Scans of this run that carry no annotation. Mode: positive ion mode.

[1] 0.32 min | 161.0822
(79.031, 10), (80.051, 3), (92.051, 8), (93.046, 53), (94.042, 3), (94.054, 3), (95.062, 19), (96.046, 23), (105.035, 16), (105.046, 4), (107.062, 6), (108.057, 6), (110.062, 3), (111.057, 9), (119.062, 19), (120.057, 88), (121.064, 25), (131.051, 3), (134.073, 18), (136.051, 4), (144.058, 3), (161.085, 100)

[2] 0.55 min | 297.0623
(85.029, 2), (89.060, 1), (103.039, 1), (123.046, 3), (146.081, 3), (152.057, 13), (166.072, 13), (191.022, 1), (215.000, 1), (217.105, 100), (218.108, 10), (235.121, 1), (252.145, 1), (253.127, 1)

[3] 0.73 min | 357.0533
(85.029, 1), (86.097, 2), (118.087, 3), (119.003, 2), (140.069, 1), (145.018, 2), (147.114, 2), (163.028, 9), (178.074, 2), (189.046, 7), (207.054, 17), (224.081, 7), (224.105, 1), (233.070, 23), (234.075, 2), (251.080, 13), (252.086, 1), (277.068, 3), (277.102, 83), (278.100, 10), (295.110, 2), (357.052, 100)

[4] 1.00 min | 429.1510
(114.092, 7), (125.097, 4), (137.061, 3), (140.070, 11), (199.065, 3), (217.076, 4), (217.084, 3), (217.104, 34), (218.109, 3), (245.073, 3), (261.132, 17), (279.061, 16), (287.151, 4), (297.076, 3), (305.156, 67), (306.165, 10), (323.090, 5), (349.182, 38), (350.190, 3), (367.119, 13), (411.143, 3), (429.149, 100)

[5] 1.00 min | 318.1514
(85.029, 1), (86.098, 5), (89.061, 5), (93.071, 1), (99.046, 1), (107.087, 2), (111.082, 1), (116.072, 1), (121.066, 2), (125.061, 1), (125.098, 4), (132.103, 4), (133.087, 2), (143.108, 1), (159.079, 4), (160.098, 1), (172.040, 1), (183.102, 1), (187.074, 4), (259.115, 21), (261.131, 1), (318.152, 100)

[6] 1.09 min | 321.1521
(86.061, 1), (87.045, 2), (89.061, 3), (99.045, 2), (133.087, 1), (163.030, 2), (207.057, 4), (209.081, 2), (220.134, 3), (233.069, 5), (251.084, 3), (265.193, 3), (277.096, 25), (280.181, 3), (303.093, 3), (303.109, 5), (303.141, 100), (304.145, 16), (321.152, 66)

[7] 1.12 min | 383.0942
(87.045, 2), (89.061, 2), (97.030, 2), (99.046, 2), (103.040, 2), (127.040, 2), (140.070, 6), (151.077, 1), (181.086, 2), (184.075, 2), (185.042, 24), (215.034, 1), (220.074, 10), (221.042, 14), (221.078, 20), (222.084, 2), (225.113, 5), (232.110, 3), (250.121, 2), (303.144, 4), (305.157, 100), (383.098, 69)

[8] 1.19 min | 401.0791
(86.097, 1), (104.108, 2), (118.088, 1), (133.087, 1), (140.068, 11), (163.029, 2), (184.075, 3), (189.045, 4), (202.109, 1), (207.054, 10), (225.113, 2), (233.069, 20), (251.081, 9), (252.060, 1), (259.088, 2), (277.096, 28), (278.101, 2), (299.202, 6), (321.087, 3), (321.122, 73), (322.132, 12), (401.078, 100)

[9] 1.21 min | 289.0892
(95.051, 2), (109.066, 2), (111.045, 2), (123.044, 25), (127.041, 3), (135.044, 6), (139.039, 44), (147.044, 6), (151.039, 3), (151.075, 3), (163.041, 2), (165.055, 9), (179.073, 2), (207.065, 4), (209.121, 2), (212.070, 3), (230.081, 5), (231.084, 13), (259.090, 2), (259.115, 41), (271.123, 4), (289.089, 100)

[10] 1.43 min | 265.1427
(93.070, 39), (95.050, 50), (99.044, 41), (105.071, 45), (109.065, 51), (119.086, 62), (121.065, 48), (135.080, 93), (145.101, 40), (147.080, 58), (159.080, 52), (159.116, 45), (161.096, 67), (165.091, 62), (173.096, 38), (175.075, 100), (175.114, 57), (187.114, 69), (201.127, 54), (203.106, 76), (229.122, 52), (247.132, 78)

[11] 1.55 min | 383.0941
(85.030, 5), (87.045, 6), (89.061, 17), (100.113, 5), (103.040, 5), (139.040, 14), (140.069, 5), (146.083, 4), (163.040, 4), (171.103, 6), (184.075, 5), (185.045, 6), (215.035, 27), (221.079, 22), (233.042, 31), (234.123, 28), (246.996, 12), (252.110, 8), (252.134, 100), (253.141, 7), (303.144, 6), (343.999, 22)

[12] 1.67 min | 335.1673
(303.141, 100), (304.144, 17), (305.146, 2), (335.167, 46)

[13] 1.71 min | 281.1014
(81.034, 58), (87.045, 19), (89.060, 97), (126.053, 13), (133.086, 50), (156.140, 12), (191.070, 17), (192.078, 13), (204.078, 22), (206.057, 19), (209.080, 13), (219.065, 14), (220.072, 16), (221.081, 59), (223.095, 16), (223.178, 13), (225.110, 13), (235.096, 22), (263.091, 100), (264.095, 19), (265.146, 19), (281.105, 60)

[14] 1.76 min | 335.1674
(303.141, 100), (304.144, 17), (305.146, 2), (335.167, 47)

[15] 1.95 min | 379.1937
(87.044, 1), (89.060, 2), (103.039, 1), (109.065, 1), (123.044, 2), (123.080, 1), (124.039, 2), (149.096, 1), (153.054, 1), (167.070, 3), (179.070, 3), (181.049, 8), (181.085, 1), (182.053, 1), (207.065, 10), (208.068, 1), (333.134, 2), (347.167, 100), (348.171, 19), (349.174, 2), (361.148, 1), (379.193, 91)

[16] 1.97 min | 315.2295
(99.044, 1), (109.101, 3), (141.091, 4), (149.060, 3), (155.106, 2), (158.092, 2), (173.117, 5), (175.119, 2), (194.057, 2), (197.081, 2), (209.081, 1), (212.164, 100), (213.168, 15), (214.180, 17), (263.096, 1)

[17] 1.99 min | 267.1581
(95.050, 17), (95.086, 14), (99.044, 37), (101.060, 15), (109.065, 22), (111.081, 16), (121.101, 17), (123.081, 28), (125.060, 20), (141.091, 18), (149.096, 25), (167.107, 30), (173.096, 16), (189.127, 20), (191.106, 33), (207.138, 20), (209.117, 100), (210.121, 15), (231.138, 24), (249.111, 19), (249.148, 57), (267.157, 64)

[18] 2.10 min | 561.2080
(87.045, 1), (89.060, 2), (133.086, 2), (399.141, 4), (400.145, 1), (437.235, 2), (481.261, 100), (482.265, 28), (483.267, 4)

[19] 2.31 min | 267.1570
(99.044, 4), (109.065, 3), (129.070, 5), (131.085, 9), (143.085, 3), (157.065, 4), (159.080, 17), (161.096, 6), (171.080, 4), (187.075, 17), (188.079, 3), (189.091, 8), (191.107, 3), (204.078, 8), (219.101, 5), (221.117, 4), (231.101, 6), (231.138, 4), (249.112, 100), (249.147, 5), (250.115, 21), (267.156, 40)

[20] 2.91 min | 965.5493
(965.549, 100)

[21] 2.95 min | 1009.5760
(1009.575, 100)

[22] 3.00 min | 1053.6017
(1053.601, 100)

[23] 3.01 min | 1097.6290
(1097.628, 100)

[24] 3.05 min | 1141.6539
(1141.654, 100)

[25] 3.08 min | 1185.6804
(89.061, 1), (1185.680, 100)

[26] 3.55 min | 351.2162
(87.045, 12), (93.070, 17), (95.087, 13), (99.044, 21), (101.060, 14), (107.086, 18), (109.065, 15), (111.082, 12), (119.086, 13), (121.101, 13), (123.081, 15), (125.098, 14), (147.117, 13), (149.098, 14), (159.117, 16), (165.091, 13), (167.107, 15), (183.101, 22), (209.117, 25), (293.174, 35), (333.205, 20), (351.214, 100)

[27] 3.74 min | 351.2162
(89.060, 13), (93.070, 18), (95.086, 17), (99.044, 34), (101.060, 19), (107.086, 22), (109.065, 18), (119.086, 13), (121.101, 13), (123.081, 19), (125.060, 14), (125.096, 38), (149.096, 19), (159.117, 32), (167.107, 17), (183.102, 16), (189.127, 14), (209.117, 26), (293.174, 14), (315.195, 14), (333.205, 28), (351.220, 100)

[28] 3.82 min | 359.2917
(81.070, 2), (93.070, 2), (95.086, 2), (98.060, 6), (99.044, 1), (100.076, 4), (107.086, 2), (109.101, 1), (112.076, 2), (123.081, 1), (125.096, 2), (149.096, 1), (159.117, 2), (163.075, 1), (167.070, 4), (169.122, 2), (238.216, 24), (239.220, 5), (251.164, 2), (256.227, 100), (257.230, 22), (258.233, 2)

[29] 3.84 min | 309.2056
(93.070, 71), (95.086, 65), (99.044, 99), (99.081, 70), (107.086, 92), (109.065, 62), (109.101, 60), (119.086, 52), (121.101, 53), (123.080, 83), (125.096, 84), (127.112, 50), (133.101, 54), (137.096, 50), (149.096, 62), (151.112, 65), (159.117, 91), (167.070, 51), (273.189, 50), (275.205, 50), (291.194, 100), (309.209, 99)

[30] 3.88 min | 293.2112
(81.070, 77), (93.070, 84), (95.050, 49), (95.086, 87), (99.044, 73), (99.082, 55), (105.070, 54), (107.086, 100), (109.065, 52), (109.101, 71), (119.086, 56), (121.101, 59), (123.081, 73), (125.098, 66), (127.113, 48), (133.101, 56), (147.117, 53), (149.096, 64), (151.112, 99), (159.117, 46), (275.205, 70), (277.221, 68)

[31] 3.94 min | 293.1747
(81.070, 49), (93.070, 51), (95.086, 57), (99.044, 78), (99.081, 45), (105.070, 45), (107.086, 69), (109.065, 41), (109.101, 44), (119.086, 42), (121.101, 39), (123.080, 52), (125.096, 38), (131.085, 37), (133.101, 51), (147.117, 50), (149.096, 53), (151.112, 38), (159.117, 42), (275.168, 36), (275.205, 46), (293.177, 100)

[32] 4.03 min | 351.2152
(81.070, 14), (89.060, 19), (93.070, 14), (95.086, 21), (99.044, 20), (101.060, 15), (107.086, 19), (109.065, 15), (109.101, 13), (111.081, 11), (119.086, 10), (121.101, 11), (123.080, 16), (125.096, 12), (133.103, 10), (147.117, 10), (159.117, 24), (163.112, 10), (165.091, 11), (183.101, 10), (333.211, 13), (351.214, 100)

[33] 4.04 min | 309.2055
(81.070, 70), (93.070, 68), (95.050, 48), (95.086, 77), (99.044, 88), (99.081, 64), (107.086, 87), (109.065, 51), (109.101, 55), (119.086, 51), (121.101, 53), (123.081, 81), (125.060, 45), (125.096, 79), (133.103, 51), (135.080, 47), (149.096, 51), (159.119, 65), (291.200, 100), (293.179, 48), (293.216, 48), (309.210, 70)

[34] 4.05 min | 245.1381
(79.055, 8), (81.070, 11), (83.086, 18), (93.070, 6), (95.086, 6), (97.102, 66), (98.105, 6), (107.086, 22), (109.101, 8), (115.076, 10), (124.087, 15), (125.096, 83), (126.099, 8), (135.081, 10), (143.108, 6), (153.091, 8), (154.122, 6), (171.102, 16), (189.112, 77), (190.115, 9), (227.131, 15), (245.142, 100)

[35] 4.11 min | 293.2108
(81.070, 49), (93.070, 62), (95.050, 71), (95.086, 64), (99.044, 46), (99.081, 58), (105.070, 39), (107.086, 66), (109.065, 43), (109.101, 43), (119.086, 48), (121.101, 40), (123.080, 50), (125.096, 39), (127.112, 43), (133.101, 45), (147.117, 36), (149.096, 51), (151.112, 100), (163.112, 36), (209.117, 51), (275.205, 52)

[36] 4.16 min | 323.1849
(81.070, 50), (93.070, 57), (95.050, 52), (95.086, 66), (99.044, 53), (99.081, 53), (107.086, 70), (109.065, 65), (109.102, 54), (111.081, 40), (119.086, 42), (121.101, 42), (123.081, 54), (125.096, 52), (135.080, 50), (151.114, 43), (153.091, 74), (161.096, 42), (289.184, 50), (305.179, 44), (307.189, 59), (323.188, 100)

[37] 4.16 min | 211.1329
(81.034, 96), (81.070, 43), (83.050, 39), (83.086, 55), (91.055, 35), (93.070, 38), (95.050, 57), (95.086, 33), (99.044, 55), (105.034, 41), (105.070, 35), (107.086, 37), (111.082, 35), (119.086, 37), (133.101, 47), (147.117, 39), (149.060, 72), (153.091, 50), (157.101, 33), (175.112, 45), (193.122, 100), (211.136, 64)

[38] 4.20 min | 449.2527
(81.070, 15), (89.060, 30), (93.070, 18), (95.050, 16), (95.086, 18), (99.044, 24), (107.086, 20), (109.065, 15), (109.101, 16), (111.081, 15), (123.080, 18), (125.096, 30), (133.065, 14), (133.086, 18), (135.082, 14), (137.060, 23), (159.119, 16), (165.093, 16), (193.120, 20), (227.127, 21), (333.094, 19), (449.258, 100)

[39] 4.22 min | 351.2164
(81.070, 16), (85.065, 11), (89.060, 10), (93.070, 14), (95.050, 10), (95.086, 22), (99.044, 19), (105.070, 11), (107.086, 17), (109.065, 13), (109.101, 16), (111.081, 9), (119.086, 11), (121.101, 12), (123.081, 13), (125.096, 13), (133.101, 10), (153.091, 11), (165.093, 9), (167.107, 9), (333.211, 11), (351.214, 100)

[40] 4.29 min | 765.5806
(89.060, 3), (133.086, 1), (159.117, 1), (183.174, 1), (184.076, 1), (240.232, 100), (241.235, 18), (343.295, 11), (344.298, 2), (365.277, 3), (366.280, 1)

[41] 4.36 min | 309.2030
(81.070, 52), (93.070, 61), (95.086, 69), (99.044, 100), (99.081, 55), (105.070, 44), (107.050, 41), (107.086, 60), (109.065, 53), (109.101, 43), (111.081, 45), (121.101, 43), (123.081, 54), (125.096, 55), (133.101, 46), (137.060, 46), (149.096, 46), (162.067, 42), (183.065, 48), (275.205, 68), (291.195, 80), (293.215, 52)

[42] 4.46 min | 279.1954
(81.070, 85), (93.070, 41), (95.050, 39), (95.086, 85), (99.044, 38), (99.081, 39), (105.070, 35), (107.086, 41), (109.065, 46), (109.101, 46), (111.081, 27), (119.086, 26), (121.101, 31), (123.081, 31), (125.096, 25), (133.101, 28), (135.080, 26), (149.023, 31), (151.112, 64), (163.112, 32), (261.189, 29), (279.199, 100)

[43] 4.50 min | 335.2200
(81.070, 5), (85.065, 5), (93.070, 6), (95.050, 3), (95.086, 6), (99.081, 3), (107.086, 10), (109.065, 4), (109.101, 5), (119.085, 4), (121.101, 4), (123.081, 5), (125.096, 10), (133.101, 4), (145.101, 3), (149.096, 5), (151.112, 5), (167.107, 6), (209.078, 3), (295.133, 6), (317.215, 5), (335.219, 100)

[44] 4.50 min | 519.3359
(81.071, 10), (85.065, 5), (89.060, 14), (93.070, 9), (95.050, 6), (95.086, 10), (97.065, 6), (99.044, 9), (107.086, 15), (109.065, 6), (109.101, 8), (111.081, 6), (121.101, 8), (123.081, 6), (125.096, 13), (133.086, 10), (133.101, 6), (135.081, 6), (145.101, 6), (149.096, 8), (159.117, 6), (519.332, 100)

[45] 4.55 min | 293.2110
(81.070, 59), (93.070, 56), (95.050, 56), (95.086, 72), (99.044, 42), (99.081, 43), (105.070, 33), (107.086, 85), (109.065, 33), (109.101, 47), (119.086, 40), (121.101, 75), (123.081, 56), (125.096, 62), (133.101, 41), (135.117, 40), (137.096, 38), (147.117, 36), (149.096, 38), (151.112, 55), (177.164, 100), (275.205, 62)

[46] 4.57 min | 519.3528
(79.055, 12), (81.070, 14), (83.086, 15), (89.060, 9), (93.070, 8), (95.086, 9), (97.102, 51), (107.086, 26), (109.101, 8), (121.101, 6), (123.081, 6), (125.096, 78), (143.107, 26), (199.133, 11), (217.143, 42), (218.147, 7), (267.195, 10), (341.232, 9), (359.243, 63), (360.246, 16), (501.341, 8), (519.349, 100)

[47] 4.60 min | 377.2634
(81.070, 2), (83.086, 2), (93.070, 2), (95.086, 3), (97.102, 2), (99.044, 2), (99.081, 2), (107.086, 3), (109.065, 2), (109.103, 2), (119.086, 2), (121.101, 2), (123.082, 1), (125.096, 3), (127.112, 1), (133.101, 1), (147.117, 1), (209.117, 1), (210.185, 1), (274.193, 100), (275.196, 20), (276.190, 26)

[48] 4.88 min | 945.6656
(79.055, 2), (81.035, 1), (81.070, 1), (89.060, 2), (93.071, 1), (95.050, 1), (95.086, 1), (125.096, 2), (240.232, 4), (268.223, 3), (268.236, 5), (268.263, 100), (269.266, 22), (270.269, 2), (371.326, 12), (372.330, 3), (393.309, 3)

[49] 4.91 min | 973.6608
(268.263, 100), (269.266, 18), (371.326, 12), (372.330, 3)

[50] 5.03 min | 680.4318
(81.070, 24), (83.086, 20), (85.102, 30), (87.045, 19), (89.060, 85), (93.070, 19), (95.086, 28), (97.102, 32), (107.086, 33), (109.101, 23), (121.101, 17), (125.000, 48), (125.096, 49), (133.086, 60), (133.101, 17), (169.026, 25), (184.073, 100), (189.114, 30), (227.127, 40), (663.408, 33), (664.411, 17), (680.440, 95)

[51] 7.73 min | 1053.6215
(323.092, 8), (401.267, 15), (445.292, 26), (446.296, 8), (463.303, 23), (489.318, 25), (507.329, 40), (508.333, 12), (525.256, 8), (533.345, 12), (551.355, 42), (552.358, 14), (569.296, 9), (595.381, 21), (596.385, 10), (613.311, 12), (639.405, 8), (1018.705, 13), (1019.205, 17), (1019.709, 13), (1020.214, 8), (1053.625, 100)

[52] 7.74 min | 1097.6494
(90.978, 10), (158.966, 9), (226.955, 11), (286.995, 10), (445.291, 27), (463.308, 20), (489.317, 33), (507.328, 37), (508.334, 15), (533.348, 21), (551.355, 50), (552.360, 19), (569.296, 14), (577.379, 9), (595.379, 33), (596.399, 12), (613.323, 13), (639.409, 20), (683.447, 11), (1019.200, 17), (1031.574, 22), (1097.653, 100)

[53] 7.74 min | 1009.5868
(90.977, 9), (101.060, 10), (158.967, 6), (226.952, 11), (286.994, 8), (323.092, 6), (401.266, 12), (419.277, 10), (445.292, 22), (446.303, 8), (463.302, 23), (489.318, 14), (507.328, 39), (508.334, 12), (551.356, 28), (552.358, 9), (569.296, 8), (595.381, 16), (613.320, 8), (639.419, 6), (943.531, 13), (1009.599, 100)

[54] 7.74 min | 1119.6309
(90.978, 11), (158.966, 8), (175.219, 1), (182.982, 2), (196.997, 2), (226.951, 19), (242.167, 1), (286.992, 2), (297.737, 1), (373.102, 1), (373.237, 1), (401.272, 2), (417.266, 2), (430.919, 1), (441.364, 1), (551.373, 1), (949.284, 1), (965.823, 1), (1019.223, 2), (1033.543, 2), (1052.693, 1), (1119.633, 100)

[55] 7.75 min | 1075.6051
(90.977, 21), (124.939, 1), (158.964, 21), (182.982, 2), (196.997, 3), (198.976, 1), (212.992, 3), (216.925, 2), (226.930, 3), (226.951, 43), (227.956, 2), (241.024, 1), (286.995, 5), (294.942, 1), (329.247, 1), (362.933, 8), (430.915, 6), (989.510, 2), (990.518, 2), (1007.658, 4), (1008.667, 1), (1075.603, 100)

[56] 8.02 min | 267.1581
(81.071, 4), (93.071, 5), (95.087, 4), (99.046, 9), (123.082, 4), (167.108, 4), (188.898, 4), (191.108, 4), (192.913, 4), (209.119, 5), (210.924, 4), (216.891, 66), (220.888, 4), (220.909, 12), (226.876, 8), (234.901, 36), (235.905, 4), (243.893, 5), (244.886, 100), (245.891, 14), (249.149, 6), (267.156, 41)

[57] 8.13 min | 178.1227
(88.023, 4), (91.056, 14), (96.939, 4), (102.950, 4), (113.965, 4), (119.051, 48), (120.055, 5), (121.066, 4), (128.953, 6), (131.976, 5), (132.960, 4), (132.971, 4), (141.961, 4), (146.963, 5), (147.044, 12), (154.944, 3), (155.977, 28), (156.978, 4), (161.062, 5), (172.955, 9), (174.987, 8), (178.125, 100)

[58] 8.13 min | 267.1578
(85.066, 3), (89.061, 3), (95.086, 4), (99.045, 5), (109.066, 5), (147.118, 3), (173.097, 3), (189.129, 3), (191.108, 4), (206.908, 4), (209.120, 10), (215.897, 4), (216.891, 53), (217.894, 3), (220.908, 3), (233.908, 3), (234.901, 32), (243.891, 4), (244.886, 100), (245.890, 17), (249.151, 8), (267.161, 53)

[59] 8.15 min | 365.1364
(89.061, 7), (90.977, 100), (99.046, 7), (212.964, 6), (220.938, 10)

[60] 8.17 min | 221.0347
(90.977, 22), (91.056, 8), (105.034, 2), (111.970, 4), (119.049, 17), (135.046, 10), (135.082, 2), (149.025, 2), (153.982, 3), (154.030, 9), (157.975, 2), (161.097, 3), (163.041, 9), (174.987, 3), (178.123, 21), (198.018, 100), (198.980, 6), (199.025, 7), (200.020, 37), (221.038, 9)

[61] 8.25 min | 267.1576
(95.087, 5), (99.045, 6), (119.087, 4), (123.081, 3), (125.061, 4), (125.097, 4), (149.098, 4), (185.134, 4), (189.131, 5), (209.120, 13), (215.897, 4), (216.890, 48), (217.894, 11), (220.909, 4), (226.877, 4), (231.141, 5), (234.901, 33), (243.893, 6), (244.886, 100), (245.889, 11), (249.151, 6), (267.156, 67)

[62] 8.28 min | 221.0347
(84.961, 2), (89.061, 2), (90.977, 22), (91.055, 3), (95.087, 1), (99.045, 2), (111.970, 2), (119.049, 11), (121.103, 2), (123.081, 2), (135.045, 3), (147.083, 2), (154.029, 12), (156.028, 2), (161.098, 2), (163.041, 7), (174.986, 3), (178.122, 15), (198.018, 100), (199.025, 6), (200.020, 28), (221.038, 9)

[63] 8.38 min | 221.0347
(89.061, 2), (90.977, 24), (91.055, 2), (95.087, 2), (119.049, 13), (120.145, 1), (135.045, 5), (153.982, 2), (154.030, 6), (161.098, 3), (163.040, 3), (174.987, 3), (175.113, 2), (176.857, 2), (176.988, 2), (178.125, 14), (198.018, 100), (198.978, 2), (199.024, 6), (200.000, 3), (200.020, 31), (221.038, 10)

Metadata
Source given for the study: drinking fountain
Acquired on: Q Exactive
Preparation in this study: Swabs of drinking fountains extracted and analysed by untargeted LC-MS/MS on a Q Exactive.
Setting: public drinking fountain
Material: drinking fountain swab
Dataset: Wide MS Course Human Habitat Group 5
